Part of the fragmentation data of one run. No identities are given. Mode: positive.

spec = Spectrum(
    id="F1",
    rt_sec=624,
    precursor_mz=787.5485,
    mz_values=np.array([110.1082, 327.2256, 413.2649, 415.2843, 481.3625, 490.3704, 501.3271, 590.3117, 731.4605, 787.5472]),
    intensity_values=np.array([5, 5, 9, 5, 7, 5, 6, 4, 5, 100])
)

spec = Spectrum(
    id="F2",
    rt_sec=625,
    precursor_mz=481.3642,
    mz_values=np.array([117.0561, 191.0388, 200.9796, 209.8802, 339.2164, 370.3478, 376.3351, 438.3358, 479.3449, 481.3630]),
    intensity_values=np.array([8, 8, 9, 9, 15, 8, 9, 8, 9, 100])
)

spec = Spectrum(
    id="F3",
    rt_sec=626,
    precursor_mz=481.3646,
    mz_values=np.array([135.1217, 153.0177, 163.0361, 180.1004, 185.0457, 320.3264, 321.2112, 343.1081, 357.2265, 481.3656]),
    intensity_values=np.array([5, 4, 4, 5, 4, 4, 6, 5, 4, 100])
)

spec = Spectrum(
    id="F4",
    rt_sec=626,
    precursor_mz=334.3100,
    mz_values=np.array([121.1063, 132.0850, 136.1161, 141.1138, 149.1354, 154.1197, 166.1280, 306.2937, 332.3327, 334.3109]),
    intensity_values=np.array([10, 11, 12, 13, 9, 19, 11, 15, 19, 100])
)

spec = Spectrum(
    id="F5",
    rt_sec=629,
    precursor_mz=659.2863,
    mz_values=np.array([168.0757, 177.1322, 185.1351, 221.1438, 223.1044, 338.0289, 357.2334, 637.3253, 639.3047, 659.2842]),
    intensity_values=np.array([9, 10, 9, 9, 11, 10, 15, 9, 14, 100])
)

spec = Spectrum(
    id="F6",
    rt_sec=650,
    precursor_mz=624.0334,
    mz_values=np.array([393.9694, 415.9724, 455.9879, 475.9940, 477.9896, 540.0069, 541.0080, 558.0157, 622.0300, 624.0337]),
    intensity_values=np.array([3, 2, 3, 4, 5, 12, 2, 4, 100, 2])
)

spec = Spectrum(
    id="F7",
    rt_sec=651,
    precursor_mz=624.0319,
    mz_values=np.array([393.9695, 413.9760, 415.9699, 455.9868, 475.9928, 477.9891, 540.0051, 558.0143, 622.0284, 624.0310]),
    intensity_values=np.array([4, 2, 2, 3, 4, 6, 13, 5, 100, 2])
)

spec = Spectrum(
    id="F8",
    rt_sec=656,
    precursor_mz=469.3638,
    mz_values=np.array([125.9636, 137.0998, 162.1350, 195.1228, 205.1937, 341.2558, 359.2466, 360.2444, 465.6907, 469.3627]),
    intensity_values=np.array([12, 11, 11, 11, 14, 18, 12, 19, 11, 100])
)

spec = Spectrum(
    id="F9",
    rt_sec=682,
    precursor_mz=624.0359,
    mz_values=np.array([331.9541, 393.9727, 413.9772, 455.9884, 475.9948, 477.9905, 540.0079, 558.0185, 622.0317, 624.0347]),
    intensity_values=np.array([2, 4, 2, 3, 4, 5, 14, 5, 100, 2])
)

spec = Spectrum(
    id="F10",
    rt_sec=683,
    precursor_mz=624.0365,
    mz_values=np.array([393.9723, 413.9787, 455.9902, 475.9963, 477.9914, 540.0093, 541.0104, 558.0186, 622.0327, 624.0366]),
    intensity_values=np.array([3, 2, 3, 4, 5, 12, 2, 4, 100, 2])
)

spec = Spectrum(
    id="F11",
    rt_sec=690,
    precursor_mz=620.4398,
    mz_values=np.array([331.9549, 393.9708, 413.9784, 415.9727, 455.9887, 475.9950, 477.9900, 540.0074, 541.0089, 558.0179]),
    intensity_values=np.array([14, 21, 15, 16, 19, 21, 36, 100, 11, 39])
)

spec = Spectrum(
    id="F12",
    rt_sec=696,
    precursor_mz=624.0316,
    mz_values=np.array([393.9710, 415.9720, 455.9870, 475.9932, 477.9878, 540.0052, 541.0062, 558.0161, 622.0293, 624.0344]),
    intensity_values=np.array([3, 2, 3, 3, 6, 13, 2, 4, 100, 3])
)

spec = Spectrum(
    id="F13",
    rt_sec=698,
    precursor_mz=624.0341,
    mz_values=np.array([393.9720, 455.9886, 475.9934, 477.9904, 540.0073, 541.0092, 558.0182, 622.0310, 624.0361]),
    intensity_values=np.array([3, 3, 3, 5, 13, 2, 4, 100, 2])
)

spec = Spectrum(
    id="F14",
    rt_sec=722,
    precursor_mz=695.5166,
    mz_values=np.array([128.9539, 168.1059, 184.0734, 321.2566, 323.2803, 395.2503, 549.8563, 620.5082, 689.6367, 695.5147]),
    intensity_values=np.array([6, 5, 6, 5, 5, 6, 5, 6, 8, 100])
)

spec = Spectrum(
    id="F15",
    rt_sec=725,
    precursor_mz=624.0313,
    mz_values=np.array([393.9703, 413.9767, 415.9713, 455.9869, 475.9939, 477.9892, 540.0056, 558.0150, 622.0292, 624.0314]),
    intensity_values=np.array([3, 2, 3, 3, 3, 5, 14, 5, 100, 2])
)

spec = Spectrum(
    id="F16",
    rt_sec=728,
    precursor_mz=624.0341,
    mz_values=np.array([331.9540, 393.9697, 455.9864, 475.9935, 477.9888, 540.0061, 558.0156, 622.0294, 624.0340]),
    intensity_values=np.array([2, 3, 3, 3, 6, 13, 4, 100, 3])
)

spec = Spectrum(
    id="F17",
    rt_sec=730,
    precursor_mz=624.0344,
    mz_values=np.array([393.9697, 413.9776, 415.9721, 455.9875, 475.9923, 477.9893, 540.0055, 558.0152, 622.0291, 624.0337]),
    intensity_values=np.array([4, 2, 2, 2, 3, 5, 14, 5, 100, 3])
)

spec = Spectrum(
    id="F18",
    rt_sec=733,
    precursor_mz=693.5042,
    mz_values=np.array([117.0647, 233.1771, 303.1143, 321.2359, 398.3853, 690.4611, 690.9684, 691.4489, 691.4847, 693.5036]),
    intensity_values=np.array([10, 20, 11, 17, 10, 21, 16, 23, 31, 100])
)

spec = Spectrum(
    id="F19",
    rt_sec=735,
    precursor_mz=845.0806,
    mz_values=np.array([137.1073, 175.1410, 185.8890, 186.1225, 195.1153, 350.3165, 563.3775, 687.5049, 737.5052, 845.0840]),
    intensity_values=np.array([15, 13, 14, 14, 18, 14, 15, 16, 14, 100])
)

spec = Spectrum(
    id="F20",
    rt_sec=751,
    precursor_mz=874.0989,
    mz_values=np.array([123.1206, 184.0754, 243.1610, 284.8077, 311.2019, 332.9647, 545.8884, 738.6889, 796.5480, 874.1005]),
    intensity_values=np.array([12, 11, 14, 11, 11, 12, 12, 11, 11, 100])
)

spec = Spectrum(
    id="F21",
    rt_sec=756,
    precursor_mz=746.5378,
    mz_values=np.array([157.1205, 215.1654, 224.9817, 351.2262, 375.2287, 376.9848, 377.7155, 662.1067, 673.5914, 741.5295]),
    intensity_values=np.array([100, 57, 53, 57, 61, 80, 58, 66, 51, 54])
)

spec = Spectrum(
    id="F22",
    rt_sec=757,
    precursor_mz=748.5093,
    mz_values=np.array([133.0913, 273.1856, 284.8178, 362.1098, 363.7704, 419.2519, 597.7258, 746.1597, 746.4882, 748.5103]),
    intensity_values=np.array([13, 17, 11, 12, 10, 10, 12, 16, 15, 100])
)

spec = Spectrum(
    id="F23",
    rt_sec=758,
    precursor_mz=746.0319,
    mz_values=np.array([165.0985, 177.1170, 184.0724, 273.2053, 377.2196, 411.7672, 458.8112, 464.2685, 533.3474, 722.1887]),
    intensity_values=np.array([82, 87, 100, 84, 75, 84, 84, 87, 75, 79])
)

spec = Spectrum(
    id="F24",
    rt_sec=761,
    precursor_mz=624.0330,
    mz_values=np.array([393.9700, 455.9877, 475.9926, 477.9886, 540.0053, 558.0165, 622.0294, 624.0345]),
    intensity_values=np.array([3, 3, 4, 6, 13, 5, 100, 3])
)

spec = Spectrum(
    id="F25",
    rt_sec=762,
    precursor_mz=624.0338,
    mz_values=np.array([393.9719, 413.9772, 455.9864, 475.9930, 477.9904, 540.0059, 558.0172, 622.0300, 624.0325]),
    intensity_values=np.array([2, 2, 3, 3, 7, 13, 4, 100, 3])
)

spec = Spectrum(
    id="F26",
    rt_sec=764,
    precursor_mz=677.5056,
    mz_values=np.array([149.0869, 158.1236, 352.2072, 381.2234, 436.2881, 508.5116, 570.3707, 590.4737, 675.0748, 677.5063]),
    intensity_values=np.array([7, 7, 7, 7, 9, 7, 8, 12, 7, 100])
)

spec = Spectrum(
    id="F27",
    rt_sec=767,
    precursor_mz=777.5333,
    mz_values=np.array([157.1235, 177.1163, 299.1324, 332.2470, 431.2727, 464.2919, 755.5051, 769.9771, 775.6923, 777.5325]),
    intensity_values=np.array([16, 16, 15, 12, 11, 13, 16, 15, 13, 100])
)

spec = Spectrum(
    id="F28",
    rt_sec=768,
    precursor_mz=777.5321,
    mz_values=np.array([187.1147, 215.1633, 284.8102, 445.1669, 445.2803, 464.2795, 469.3309, 471.5515, 481.8234, 777.5332]),
    intensity_values=np.array([8, 10, 11, 8, 8, 8, 8, 8, 8, 100])
)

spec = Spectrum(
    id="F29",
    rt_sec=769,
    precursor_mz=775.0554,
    mz_values=np.array([101.0649, 157.1238, 206.1408, 215.1641, 284.8136, 429.2862, 437.2743, 518.8187, 756.5181, 760.0145]),
    intensity_values=np.array([56, 100, 53, 53, 64, 47, 44, 50, 47, 48])
)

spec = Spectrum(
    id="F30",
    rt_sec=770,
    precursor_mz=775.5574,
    mz_values=np.array([133.9931, 157.1247, 233.1743, 322.7287, 439.3452, 466.2895, 494.8941, 664.4637, 741.5287, 755.8450]),
    intensity_values=np.array([58, 100, 74, 59, 55, 55, 68, 57, 63, 76])
)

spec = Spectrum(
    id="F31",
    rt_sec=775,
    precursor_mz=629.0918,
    mz_values=np.array([186.1215, 234.1802, 310.2544, 313.2024, 352.2318, 409.2580, 447.2926, 505.3350, 563.3751, 629.0878]),
    intensity_values=np.array([17, 11, 11, 15, 13, 27, 13, 20, 12, 100])
)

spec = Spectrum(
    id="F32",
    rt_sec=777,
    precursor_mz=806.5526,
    mz_values=np.array([118.1003, 142.9375, 157.1207, 284.8095, 485.3051, 516.2723, 596.9023, 784.8517, 804.5259, 806.5495]),
    intensity_values=np.array([8, 9, 8, 11, 9, 9, 9, 8, 11, 100])
)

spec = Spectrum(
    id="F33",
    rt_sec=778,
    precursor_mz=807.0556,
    mz_values=np.array([101.0990, 117.0907, 184.0755, 186.1279, 187.1178, 322.7111, 472.0577, 526.2592, 728.0264, 807.0549]),
    intensity_values=np.array([8, 8, 8, 7, 10, 8, 8, 7, 9, 100])
)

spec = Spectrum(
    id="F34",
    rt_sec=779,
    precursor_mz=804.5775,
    mz_values=np.array([99.0800, 108.0857, 157.1207, 175.1403, 215.1654, 388.2583, 419.2760, 429.2828, 505.3625, 637.4715]),
    intensity_values=np.array([63, 46, 100, 58, 97, 58, 45, 52, 48, 54])
)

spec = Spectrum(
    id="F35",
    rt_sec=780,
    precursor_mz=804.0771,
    mz_values=np.array([157.1211, 177.1260, 206.1379, 216.1679, 343.7839, 432.9159, 504.3296, 601.4162, 708.4840, 787.0760]),
    intensity_values=np.array([73, 100, 62, 63, 61, 63, 66, 63, 72, 66])
)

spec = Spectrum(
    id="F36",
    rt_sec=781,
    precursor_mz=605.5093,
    mz_values=np.array([284.8121, 285.8112, 323.2553, 324.1842, 324.2603, 334.2463, 354.9607, 603.4370, 603.9091, 605.5093]),
    intensity_values=np.array([11, 12, 44, 13, 20, 11, 11, 27, 20, 100])
)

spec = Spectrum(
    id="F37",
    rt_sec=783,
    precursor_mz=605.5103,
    mz_values=np.array([133.0272, 159.0685, 270.9798, 321.2375, 323.2591, 346.7937, 603.4193, 603.4883, 603.9026, 605.5095]),
    intensity_values=np.array([13, 14, 11, 13, 38, 15, 18, 17, 15, 100])
)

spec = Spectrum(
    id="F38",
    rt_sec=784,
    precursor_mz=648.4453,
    mz_values=np.array([173.1212, 186.1261, 190.9014, 496.3315, 554.8966, 562.8856, 621.4155, 629.0919, 646.1738, 648.4373]),
    intensity_values=np.array([11, 12, 12, 13, 12, 12, 12, 13, 13, 100])
)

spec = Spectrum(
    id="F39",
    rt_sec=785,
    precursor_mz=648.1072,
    mz_values=np.array([273.1827, 284.8185, 371.2335, 381.2548, 447.2932, 496.8353, 505.3192, 552.5508, 621.4174, 648.1041]),
    intensity_values=np.array([13, 14, 14, 21, 44, 20, 14, 13, 13, 100])
)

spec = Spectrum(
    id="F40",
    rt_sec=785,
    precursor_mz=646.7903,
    mz_values=np.array([157.1268, 233.1774, 331.2045, 389.2574, 430.3190, 438.3040, 448.3056, 505.3289, 621.4260, 622.4106]),
    intensity_values=np.array([62, 96, 63, 100, 65, 92, 63, 90, 73, 79])
)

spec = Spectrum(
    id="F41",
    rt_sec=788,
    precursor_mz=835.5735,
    mz_values=np.array([115.0730, 157.1189, 233.1783, 353.2319, 466.1821, 612.9406, 640.0579, 780.2124, 833.5991, 835.5724]),
    intensity_values=np.array([12, 8, 9, 9, 8, 9, 8, 11, 9, 100])
)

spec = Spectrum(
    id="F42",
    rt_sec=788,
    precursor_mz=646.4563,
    mz_values=np.array([151.0938, 186.1236, 349.1926, 351.2238, 390.2570, 409.2612, 467.3066, 563.3791, 621.4232, 635.9257]),
    intensity_values=np.array([46, 54, 44, 58, 46, 95, 100, 56, 66, 46])
)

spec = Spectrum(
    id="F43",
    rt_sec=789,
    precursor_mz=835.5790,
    mz_values=np.array([151.8904, 165.1096, 175.1377, 206.1430, 214.0552, 239.1544, 273.2077, 303.8334, 578.3719, 835.5784]),
    intensity_values=np.array([5, 6, 6, 5, 6, 6, 6, 6, 7, 100])
)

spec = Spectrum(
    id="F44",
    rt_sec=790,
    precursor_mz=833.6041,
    mz_values=np.array([157.1230, 159.1295, 177.1198, 250.8982, 272.2011, 284.8248, 429.2981, 469.3174, 611.9080, 680.4909]),
    intensity_values=np.array([100, 86, 77, 76, 93, 82, 75, 86, 79, 77])
)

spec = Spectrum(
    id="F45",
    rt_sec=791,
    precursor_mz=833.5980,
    mz_values=np.array([99.0799, 101.0569, 153.1210, 215.1612, 371.2446, 416.2584, 778.0446, 779.8399, 780.5670, 788.2814]),
    intensity_values=np.array([53, 50, 93, 69, 97, 55, 70, 55, 100, 62])
)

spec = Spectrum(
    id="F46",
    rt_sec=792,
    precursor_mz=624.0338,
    mz_values=np.array([331.9551, 393.9696, 413.9777, 415.9716, 455.9859, 475.9952, 477.9885, 540.0053, 558.0162, 622.0287]),
    intensity_values=np.array([3, 5, 3, 3, 4, 4, 6, 16, 6, 100])
)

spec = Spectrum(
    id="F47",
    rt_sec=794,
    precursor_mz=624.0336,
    mz_values=np.array([393.9708, 413.9760, 415.9727, 455.9892, 475.9946, 477.9902, 540.0056, 558.0169, 622.0301, 624.0344]),
    intensity_values=np.array([3, 2, 2, 3, 3, 5, 13, 5, 100, 2])
)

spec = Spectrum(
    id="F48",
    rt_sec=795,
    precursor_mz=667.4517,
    mz_values=np.array([107.9635, 190.9041, 215.1476, 227.1927, 284.8133, 389.2484, 447.2986, 448.3005, 612.4421, 667.4482]),
    intensity_values=np.array([23, 26, 21, 32, 39, 26, 28, 23, 23, 100])
)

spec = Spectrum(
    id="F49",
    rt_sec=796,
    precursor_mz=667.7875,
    mz_values=np.array([175.1330, 331.2142, 380.2481, 429.7820, 602.3868, 621.4222, 632.4163, 648.4775, 664.4654, 667.7872]),
    intensity_values=np.array([14, 12, 15, 13, 12, 14, 12, 16, 13, 100])
)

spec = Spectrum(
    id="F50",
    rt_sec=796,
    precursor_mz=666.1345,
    mz_values=np.array([108.0855, 117.0898, 133.0868, 175.1328, 284.8174, 303.8346, 322.7069, 437.2898, 554.3737, 664.4301]),
    intensity_values=np.array([41, 49, 41, 100, 82, 38, 40, 47, 43, 71])
)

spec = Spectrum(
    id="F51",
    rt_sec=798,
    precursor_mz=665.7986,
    mz_values=np.array([117.0908, 186.1279, 255.1492, 284.8137, 409.2628, 447.2910, 507.6114, 621.4233, 663.4661, 663.6443]),
    intensity_values=np.array([68, 61, 67, 53, 64, 53, 64, 49, 100, 49])
)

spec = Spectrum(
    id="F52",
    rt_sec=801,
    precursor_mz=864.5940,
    mz_values=np.array([158.1212, 190.9021, 192.9459, 215.1639, 284.8235, 371.2450, 813.5477, 862.6075, 863.0167, 864.6002]),
    intensity_values=np.array([12, 12, 9, 20, 9, 9, 10, 11, 9, 100])
)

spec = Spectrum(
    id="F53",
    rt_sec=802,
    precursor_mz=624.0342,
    mz_values=np.array([393.9716, 413.9772, 415.9732, 455.9868, 475.9915, 477.9888, 540.0051, 558.0149, 622.0294, 624.0312]),
    intensity_values=np.array([3, 3, 2, 4, 3, 6, 14, 5, 100, 3])
)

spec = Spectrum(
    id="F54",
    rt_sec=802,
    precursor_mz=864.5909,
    mz_values=np.array([99.0758, 157.1222, 158.1294, 177.1171, 190.9035, 215.1648, 295.1834, 843.6135, 862.5884, 864.5943]),
    intensity_values=np.array([9, 14, 8, 13, 9, 14, 13, 8, 8, 100])
)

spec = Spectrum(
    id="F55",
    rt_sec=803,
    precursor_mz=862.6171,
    mz_values=np.array([101.0628, 157.1223, 189.0769, 190.8992, 235.1620, 244.1773, 263.0059, 295.1902, 474.7845, 542.2453]),
    intensity_values=np.array([46, 100, 42, 67, 42, 57, 48, 55, 47, 42])
)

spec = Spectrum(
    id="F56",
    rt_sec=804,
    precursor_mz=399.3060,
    mz_values=np.array([128.9633, 133.9674, 154.9758, 184.8930, 198.1342, 228.1833, 239.1466, 283.2632, 394.9640, 399.3070]),
    intensity_values=np.array([13, 11, 12, 13, 11, 10, 14, 14, 13, 100])
)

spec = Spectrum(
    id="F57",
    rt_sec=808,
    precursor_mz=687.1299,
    mz_values=np.array([115.0725, 176.1478, 190.9005, 389.2561, 438.7819, 447.2923, 467.3089, 496.3333, 525.3564, 687.1340]),
    intensity_values=np.array([11, 10, 15, 9, 14, 16, 9, 9, 9, 100])
)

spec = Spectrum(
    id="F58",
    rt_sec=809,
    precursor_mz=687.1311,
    mz_values=np.array([190.9012, 343.3388, 371.2399, 429.2805, 438.2786, 438.8002, 467.7969, 517.3417, 621.4123, 687.1305]),
    intensity_values=np.array([21, 11, 9, 16, 15, 12, 11, 11, 14, 100])
)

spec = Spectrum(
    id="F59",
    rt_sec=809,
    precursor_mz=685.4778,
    mz_values=np.array([118.0940, 190.9012, 215.1454, 244.1638, 371.2453, 409.2665, 466.3080, 496.8276, 564.3782, 683.8522]),
    intensity_values=np.array([49, 62, 100, 51, 59, 55, 47, 62, 47, 53])
)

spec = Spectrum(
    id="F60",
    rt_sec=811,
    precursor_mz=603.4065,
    mz_values=np.array([119.9546, 158.1282, 186.1272, 215.1640, 284.8093, 295.0257, 295.2582, 371.2361, 563.0210, 603.4081]),
    intensity_values=np.array([14, 14, 11, 12, 17, 21, 12, 15, 19, 100])
)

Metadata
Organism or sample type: Homo sapiens
Mass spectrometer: maXis
Study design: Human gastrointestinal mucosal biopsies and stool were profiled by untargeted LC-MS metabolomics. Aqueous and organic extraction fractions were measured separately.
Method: organic extract, maXis
Material: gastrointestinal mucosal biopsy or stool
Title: Human dataset
